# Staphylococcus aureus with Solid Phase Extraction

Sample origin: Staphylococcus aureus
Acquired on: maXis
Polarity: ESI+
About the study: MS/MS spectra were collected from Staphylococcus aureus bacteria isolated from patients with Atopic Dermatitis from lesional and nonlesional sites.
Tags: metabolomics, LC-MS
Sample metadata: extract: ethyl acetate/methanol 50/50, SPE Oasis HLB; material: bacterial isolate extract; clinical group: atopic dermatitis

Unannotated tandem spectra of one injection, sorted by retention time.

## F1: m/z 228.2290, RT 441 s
152.035   0.04
163.009   0.12
186.954   0.03
207.028   0.04
228.227   1.00

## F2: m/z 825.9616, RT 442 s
203.121   0.12
263.892   0.20
264.886   0.12
274.965   0.10
309.161   0.08
316.105   0.10
337.893   0.18
357.908   0.17
444.679   0.12
457.980   0.10
471.906   0.09
581.869   0.11
661.650   0.20
693.954   0.12
694.957   0.17
695.949   0.09
739.442   0.27
744.898   0.16
822.024   0.11
823.511   0.14
824.426   0.13
825.957   1.00

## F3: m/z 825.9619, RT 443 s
121.091   0.23
254.922   0.18
272.912   0.15
297.933   0.20
335.913   0.15
357.903   0.25
386.970   0.20
388.673   0.15
447.912   0.17
447.933   0.19
581.939   0.28
593.553   0.27
656.672   0.17
673.950   0.20
693.932   0.21
739.430   0.27
739.468   0.20
758.422   0.15
761.354   0.14
790.001   0.17
823.021   0.14
825.950   1.00

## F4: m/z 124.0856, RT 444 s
123.090   0.02
124.045   0.12
124.062   0.11
124.086   1.00

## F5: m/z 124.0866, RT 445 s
107.041   0.11
124.086   1.00

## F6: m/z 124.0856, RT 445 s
123.078   0.06
123.961   0.08
124.037   0.16
124.086   1.00

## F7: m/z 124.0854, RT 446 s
123.086   0.08
123.960   0.10
124.038   0.11
124.063   0.05
124.086   1.00

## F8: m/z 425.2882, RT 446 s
95.089   0.20
107.953   0.27
129.089   0.17
181.048   0.27
203.135   0.23
218.925   0.12
283.105   0.17
301.086   0.12
301.119   0.30
327.292   0.12
328.297   0.11
385.344   0.07
423.325   0.12
425.285   1.00

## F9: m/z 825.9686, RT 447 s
176.019   0.19
215.044   0.12
263.890   0.16
265.886   0.11
266.885   0.12
274.975   0.10
306.166   0.11
338.896   0.11
356.910   0.09
357.925   0.10
411.948   0.16
469.931   0.11
475.226   0.11
553.260   0.15
679.442   0.11
687.886   0.15
693.871   0.11
738.703   0.15
741.493   0.11
760.852   0.12
767.487   0.21
825.978   1.00

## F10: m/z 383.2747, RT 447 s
121.061   0.10
197.082   0.08
339.331   0.06
383.277   1.00

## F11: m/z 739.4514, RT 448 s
176.989   0.04
191.176   0.09
198.847   0.05
198.942   0.08
198.975   0.35
199.229   0.05
211.091   0.05
257.018   0.05
287.187   0.06
341.301   0.06
409.256   0.04
423.180   0.04
424.178   0.05
427.130   0.05
435.253   0.04
438.211   0.04
476.265   0.06
564.431   0.04
565.526   0.14
566.510   0.14
566.995   0.07
739.449   1.00

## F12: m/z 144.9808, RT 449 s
103.952   0.06
121.945   0.07
121.965   1.00
131.957   0.18
139.974   0.08
144.983   0.92

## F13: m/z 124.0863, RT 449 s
123.112   0.09
124.038   0.07
124.086   1.00
124.183   0.02
124.205   0.03
124.383   0.03

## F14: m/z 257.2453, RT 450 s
190.973   1.00
217.120   0.20
219.214   0.50

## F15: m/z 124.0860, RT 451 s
95.084   0.10
124.086   1.00

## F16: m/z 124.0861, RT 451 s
115.959   0.09
124.087   1.00

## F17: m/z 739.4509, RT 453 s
132.078   0.09
176.991   0.12
198.973   0.68
200.982   0.11
287.188   0.09
423.196   0.14
423.790   0.09
448.830   0.09
497.215   0.18
509.895   0.06
511.411   0.10
557.305   0.05
564.484   0.05
565.505   0.25
566.532   0.08
581.333   0.08
610.936   0.06
696.144   0.05
739.445   1.00

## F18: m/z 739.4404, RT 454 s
176.987   0.16
198.974   0.76
211.031   0.10
216.972   0.10
216.998   0.12
257.019   0.10
401.214   0.11
423.190   0.11
424.162   0.09
565.512   0.19
566.527   0.15
735.448   0.13
736.412   0.12
736.488   0.07
737.470   0.14
737.517   0.05
739.445   1.00

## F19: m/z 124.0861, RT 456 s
123.086   0.07
123.963   0.07
124.068   0.17
124.086   1.00

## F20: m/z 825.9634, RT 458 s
198.984   0.11
227.898   0.12
245.894   0.36
262.873   0.11
315.871   0.11
335.900   0.19
374.301   0.15
386.010   0.04
423.190   0.10
427.908   0.16
525.933   0.16
581.887   0.08
581.961   0.11
582.921   0.12
583.912   0.10
740.448   0.07
822.004   0.12
823.020   0.11
824.445   0.06
825.959   1.00

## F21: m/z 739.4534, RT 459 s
182.970   0.11
198.971   0.21
217.992   0.08
236.082   0.08
242.934   0.10
267.119   0.09
287.189   0.06
381.238   0.07
423.186   0.10
425.199   0.09
437.165   0.07
493.214   0.14
565.459   0.07
565.516   0.15
577.262   0.07
585.466   0.07
665.411   0.06
666.420   0.07
697.317   0.08
735.464   0.07
736.447   0.07
739.450   1.00

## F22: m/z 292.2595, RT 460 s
239.866   0.21
272.927   0.12
292.256   1.00

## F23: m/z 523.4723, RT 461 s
97.103   0.09
109.103   0.11
111.095   0.11
111.114   0.08
137.130   0.13
208.220   0.06
213.194   0.03
243.237   0.05
256.091   0.07
349.259   0.03
483.207   0.04
523.470   1.00

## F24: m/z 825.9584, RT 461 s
231.853   0.17
247.014   0.08
256.957   0.12
258.963   0.16
261.898   0.10
265.898   0.16
288.904   0.13
336.901   0.08
349.246   0.11
437.206   0.12
558.084   0.06
581.906   0.16
595.549   0.08
675.996   0.08
693.929   0.27
740.483   0.08
823.408   0.13
823.553   0.10
825.965   1.00

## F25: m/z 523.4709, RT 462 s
95.079   0.10
137.131   0.19
330.908   0.12
427.206   0.06
454.838   0.05
523.478   1.00

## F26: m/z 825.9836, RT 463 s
216.993   0.37
256.956   0.44
266.887   0.50
282.981   0.53
290.178   0.65
339.907   0.53
387.008   0.53
411.947   0.50
453.943   0.65
456.881   0.53
469.919   1.00
474.034   0.24
533.946   0.72
563.468   0.49
583.918   0.56
685.057   0.44
693.957   0.44
695.928   0.50
739.460   0.83
741.407   0.46
741.460   0.56
823.528   0.35

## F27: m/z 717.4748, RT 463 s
195.001   1.00
196.006   0.08
480.040   0.04
523.470   0.24
525.514   0.04

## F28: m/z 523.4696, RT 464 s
90.977   0.06
95.086   0.16
97.095   0.08
109.101   0.14
113.093   0.10
311.008   0.11
345.234   0.09
379.195   0.11
381.290   0.08
411.830   0.06
437.193   0.03
467.078   0.07
521.326   0.06
521.394   0.09
521.468   0.05
523.465   1.00

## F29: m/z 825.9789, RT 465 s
156.062   0.14
157.989   0.15
176.039   0.16
198.968   0.15
256.967   0.12
339.887   0.22
343.954   0.12
357.910   0.09
359.211   0.15
401.202   0.23
419.902   0.19
469.916   0.20
507.257   0.12
543.899   0.13
552.302   0.14
593.000   0.19
693.935   0.14
711.965   0.13
739.458   0.16
761.384   0.15
824.350   0.11
825.974   1.00

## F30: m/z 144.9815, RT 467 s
103.955   0.26
121.966   0.62
144.980   1.00

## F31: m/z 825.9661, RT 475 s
226.945   0.14
246.898   0.12
257.949   0.23
271.941   0.18
325.264   0.26
337.894   0.28
345.915   0.16
358.883   0.16
467.918   0.13
474.912   0.14
504.157   0.20
542.981   0.22
545.978   0.20
578.502   0.16
579.954   0.16
581.937   0.16
693.895   0.16
693.925   0.13
789.184   0.16
824.052   0.29
824.432   0.36
825.974   1.00

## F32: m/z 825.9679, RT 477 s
107.964   0.13
243.883   0.09
248.921   0.08
259.940   0.09
263.893   0.13
288.967   0.12
335.894   0.07
343.223   0.20
377.283   0.08
385.017   0.11
463.127   0.10
559.928   0.14
578.969   0.09
677.038   0.07
686.934   0.07
693.930   0.14
704.884   0.08
712.964   0.09
767.430   0.10
778.923   0.07
822.014   0.11
825.964   1.00

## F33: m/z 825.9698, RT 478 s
176.036   0.24
198.967   0.18
236.968   0.23
245.888   0.17
265.894   0.17
292.214   0.16
356.892   0.14
359.878   0.13
361.234   0.22
364.936   0.18
375.929   0.19
433.951   0.14
472.902   0.14
613.422   0.12
693.943   0.30
738.415   0.11
739.408   0.12
740.441   0.11
777.496   0.15
817.481   0.12
822.007   0.20
825.978   1.00

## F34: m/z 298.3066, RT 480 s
297.191   0.05
297.232   0.11
298.084   0.10
298.313   1.00

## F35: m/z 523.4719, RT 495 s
95.084   0.09
127.927   0.05
184.887   0.09
186.124   0.17
207.210   0.12
238.864   0.17
254.944   0.12
320.760   0.17
328.928   0.13
333.969   0.08
405.228   0.09
502.275   0.09
523.467   1.00

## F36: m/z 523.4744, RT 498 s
95.087   0.39
162.908   0.12
208.167   0.06
217.143   0.06
259.131   0.10
299.137   0.21
334.736   0.17
382.301   0.10
520.576   0.13
523.468   1.00

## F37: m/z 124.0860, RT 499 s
123.061   0.03
123.093   0.12
124.055   0.07
124.085   1.00

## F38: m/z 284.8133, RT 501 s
144.119   0.95
153.132   0.29
203.182   0.77
216.919   0.38
249.112   0.64
263.888   0.79
283.131   0.87
283.161   1.00

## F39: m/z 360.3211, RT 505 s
178.088   0.12
240.853   0.11
242.845   0.08
252.871   0.08
277.152   0.14
360.318   1.00

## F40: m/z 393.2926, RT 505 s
90.972   0.11
149.023   0.19
162.905   0.11
168.037   0.13
176.930   0.18
200.865   0.08
242.849   0.15
275.165   0.04
279.146   0.10
317.170   0.04
329.994   0.12
374.189   0.09
391.183   0.17
393.289   1.00

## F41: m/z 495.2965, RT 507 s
82.944   0.08
205.113   0.05
217.161   0.07
262.262   0.10
274.260   0.03
280.888   0.06
288.931   0.05
414.969   0.04
493.056   0.08
495.296   1.00

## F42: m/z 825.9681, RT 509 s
194.978   0.38
221.117   0.52
242.874   0.22
321.155   0.20
337.894   0.07
344.185   0.18
405.238   0.25
454.889   0.32
495.296   0.23
515.261   0.31
569.990   0.28
581.948   0.19
655.930   0.11
693.918   0.32
693.978   0.19
715.442   0.22
747.024   0.28
823.527   0.36
823.569   0.15
824.037   0.21
824.443   0.21
825.978   1.00

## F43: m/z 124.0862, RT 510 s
107.057   0.02
124.086   1.00

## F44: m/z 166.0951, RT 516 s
80.945   0.14
123.075   0.13
124.080   0.16
166.093   1.00

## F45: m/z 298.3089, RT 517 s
239.230   0.91
240.242   0.93
241.909   0.30
251.121   0.63
257.251   1.00
258.892   0.51
279.051   0.81

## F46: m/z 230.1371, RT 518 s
149.071   0.32
170.123   0.11
189.104   0.17
230.138   1.00

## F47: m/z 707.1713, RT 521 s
157.122   0.10
225.042   0.07
258.166   0.11
284.809   0.07
297.133   0.09
299.084   0.08
345.972   0.09
353.234   0.06
355.082   0.08
371.176   0.07
372.073   0.09
372.103   0.09
391.097   0.07
408.906   0.08
439.191   0.09
446.043   0.07
447.125   0.09
544.986   0.06
589.351   0.06
655.095   0.06
704.257   0.07
707.171   1.00

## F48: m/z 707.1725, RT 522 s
87.045   0.26
117.090   0.37
173.114   0.23
175.131   0.54
222.156   0.22
228.054   0.19
257.944   0.08
299.054   0.16
357.013   0.19
357.073   0.10
362.100   0.20
371.819   0.29
381.338   0.14
399.270   0.10
486.991   0.22
545.153   0.29
551.490   0.19
644.665   0.20
673.444   0.12
705.483   0.25
707.165   1.00

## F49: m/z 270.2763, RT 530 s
252.220   0.05
270.277   1.00

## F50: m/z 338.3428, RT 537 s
97.066   0.53
97.091   0.59
97.100   0.84
111.077   0.75
209.080   0.45
221.132   0.84
233.210   1.00
235.032   0.53
239.217   0.59
240.229   0.57
253.761   0.17
321.296   0.75
322.318   0.39

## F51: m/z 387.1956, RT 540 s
180.870   0.11
222.102   0.19
249.033   0.16
260.095   0.18
270.950   0.14
282.821   0.15
301.173   0.04
341.209   0.15
342.208   0.16
344.221   0.23
345.189   0.13
365.815   0.16
385.112   0.10
385.353   0.11
387.196   1.00

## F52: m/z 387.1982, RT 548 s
101.132   0.13
199.140   0.13
293.187   0.13
310.002   0.13
341.199   0.12
385.179   0.10
385.243   0.10
385.266   0.17
387.197   1.00

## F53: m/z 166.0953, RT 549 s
124.080   0.17
166.098   1.00

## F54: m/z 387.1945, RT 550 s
283.113   0.12
309.169   0.17
328.330   0.20
329.322   0.05
339.348   0.20
367.963   0.15
369.734   0.10
371.377   0.05
385.246   0.09
385.270   0.23
387.199   1.00

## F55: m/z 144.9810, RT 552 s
103.955   0.20
121.964   1.00
131.957   0.17
144.983   0.89

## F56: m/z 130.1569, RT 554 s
130.133   0.28
130.155   1.00

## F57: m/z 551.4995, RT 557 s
95.085   0.11
109.104   0.15
274.065   0.08
298.337   0.11
327.274   0.13
474.003   0.03
484.307   0.05
551.499   1.00

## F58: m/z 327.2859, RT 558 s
97.098   0.04
114.067   0.15
204.846   0.12
212.119   0.15
286.062   0.12
309.104   0.12
325.313   0.10
327.290   1.00

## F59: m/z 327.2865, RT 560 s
270.281   0.14
271.260   0.16
272.266   0.17
327.289   1.00

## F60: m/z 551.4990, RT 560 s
95.063   0.18
96.090   0.18
190.170   0.18
280.019   0.18
299.137   0.18
459.276   0.16
531.501   0.18
533.475   0.12
546.353   0.06
551.492   1.00

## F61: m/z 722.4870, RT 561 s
125.853   0.09
175.127   0.09
275.213   0.11
281.096   0.08
307.103   0.15
313.204   0.09
327.082   0.14
383.137   0.29
384.141   0.10
439.206   0.18
440.201   0.10
495.258   0.81
496.233   0.11
551.319   0.18
551.497   0.11
552.331   0.11
586.392   0.11
607.388   0.15
663.455   1.00
664.465   0.36
665.457   0.31
685.442   0.26

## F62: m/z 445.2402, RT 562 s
137.129   0.16
208.910   0.32
209.040   0.04
217.067   0.18
333.097   0.16
342.192   0.19
389.236   0.09
399.231   0.12
400.243   0.16
443.285   0.28
445.245   1.00

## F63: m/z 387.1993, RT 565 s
118.086   0.14
130.043   0.12
147.047   0.18
163.967   0.10
165.160   0.10
178.864   0.08
221.113   0.13
342.207   0.10
342.248   0.08
352.837   0.12
379.820   0.13
385.216   0.08
385.253   0.27
385.312   0.14
387.198   1.00
